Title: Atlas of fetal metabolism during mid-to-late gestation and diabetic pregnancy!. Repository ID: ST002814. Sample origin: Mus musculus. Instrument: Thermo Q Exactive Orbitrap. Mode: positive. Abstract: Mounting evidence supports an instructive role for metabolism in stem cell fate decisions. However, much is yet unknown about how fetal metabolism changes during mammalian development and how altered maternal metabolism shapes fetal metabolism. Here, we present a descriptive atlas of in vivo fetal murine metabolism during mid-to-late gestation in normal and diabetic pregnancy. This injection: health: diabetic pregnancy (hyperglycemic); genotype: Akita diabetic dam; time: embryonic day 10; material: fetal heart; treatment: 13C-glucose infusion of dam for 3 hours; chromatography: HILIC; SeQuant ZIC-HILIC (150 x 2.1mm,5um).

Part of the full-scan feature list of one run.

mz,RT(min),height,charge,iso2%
128.932,15.98,6.7e4,-,-
724.817,15.98,6.5e4,-,-
682.827,15.98,5.9e4,-,-
598.844,15.98,5.4e4,-,-
274.895,15.98,4.9e4,-,-
296.865,15.98,4.8e4,-,-
168.932,15.98,4.4e4,-,-
658.775,15.98,4.4e4,-,-
735.809,15.98,4.1e4,-,-
318.841,15.98,3.6e4,-,-
274.788,15.98,3.2e4,-,-
693.818,15.98,2.7e4,-,-
82.027,15.98,2.5e4,-,-
378.880,15.98,2.3e4,-,-
106.960,15.98,2.1e4,-,-
645.815,15.98,2.0e4,-,-
139.123,15.98,2.0e4,-,-
101.004,15.98,2.0e4,-,-
212.902,15.98,2.0e4,-,-
396.849,16.03,2.4e5,-,-
502.840,16.03,2.1e5,-,-
648.823,16.03,2.0e5,-,-
732.805,16.03,1.6e5,-,-
586.822,16.03,1.4e5,-,-
816.788,16.03,1.3e5,-,-
462.821,16.03,1.3e5,-,-
128.972,16.03,1.2e5,-,-
670.805,16.03,1.1e5,-,-
128.965,16.03,9.8e4,-,-
168.886,16.03,8.4e4,-,-
524.822,16.03,8.4e4,-,-
754.787,16.03,7.4e4,-,-
900.770,16.03,7.4e4,-,-
766.809,16.03,7.0e4,-,-
640.835,16.03,6.6e4,-,-
140.972,16.03,6.6e4,-,-
794.805,16.03,6.3e4,-,-
234.960,16.03,6.0e4,-,-
692.786,16.03,5.9e4,-,-
713.826,16.03,5.8e4,-,-
808.799,16.03,5.5e4,-,-
850.791,16.03,5.3e4,-,-
714.769,16.03,5.2e4,-,-
234.882,16.03,5.0e4,-,-
630.787,16.03,4.2e4,-,-
922.752,16.03,4.0e4,-,-
568.785,16.03,3.9e4,-,-
168.963,16.03,3.8e4,-,-
838.769,16.03,3.5e4,-,-
358.855,16.03,3.1e4,-,-
878.787,16.03,2.7e4,-,-
290.269,16.03,2.6e4,-,-
261.121,16.03,2.5e4,-,-
84.912,16.03,1.6e4,-,-
458.876,16.09,2.2e5,-,-
626.841,16.09,1.9e5,-,-
710.823,16.09,1.6e5,-,-
440.839,16.09,1.5e5,-,-
144.946,16.09,1.2e5,-,-
74.097,16.09,7.5e4,-,-
230.908,16.09,6.0e4,-,-
502.813,16.09,4.8e4,-,-
608.804,16.09,4.6e4,-,-
184.947,16.09,3.2e4,-,-
376.891,16.09,2.8e4,-,-
258.937,16.09,2.5e4,-,-
228.007,16.09,2.1e4,-,-
236.073,16.09,1.7e4,-,-
558.832,16.14,2.6e5,1,21
372.830,16.14,1.9e5,-,-
580.814,16.14,1.7e5,-,-
474.850,16.14,1.2e5,-,-
664.797,16.14,1.2e5,-,-
434.831,16.14,1.1e5,-,-
224.913,16.14,9.7e4,-,-
642.814,16.14,9.6e4,-,-
412.823,16.14,8.5e4,-,-
748.779,16.14,8.2e4,-,-
726.797,16.14,8.0e4,-,-
456.813,16.14,6.7e4,-,-
146.166,16.14,6.4e4,-,-
478.795,16.14,6.1e4,-,-
602.796,16.14,5.5e4,-,-
832.761,16.14,5.3e4,-,-
686.779,16.14,5.1e4,-,-
916.745,16.14,4.4e4,-,-
192.965,16.14,3.5e4,-,-
770.759,16.14,3.2e4,-,-
708.760,16.14,3.1e4,-,-
730.744,16.14,2.5e4,-,-
270.901,16.14,2.4e4,-,-
706.787,16.14,2.4e4,-,-
562.777,16.14,2.1e4,-,-
646.762,16.14,2.1e4,-,-
412.849,16.20,2.8e5,-,-
80.955,16.20,1.7e5,-,-
390.867,16.20,1.7e5,-,-
144.907,16.20,1.4e5,-,-
496.832,16.20,1.3e5,-,-
144.922,16.20,1.1e5,-,-
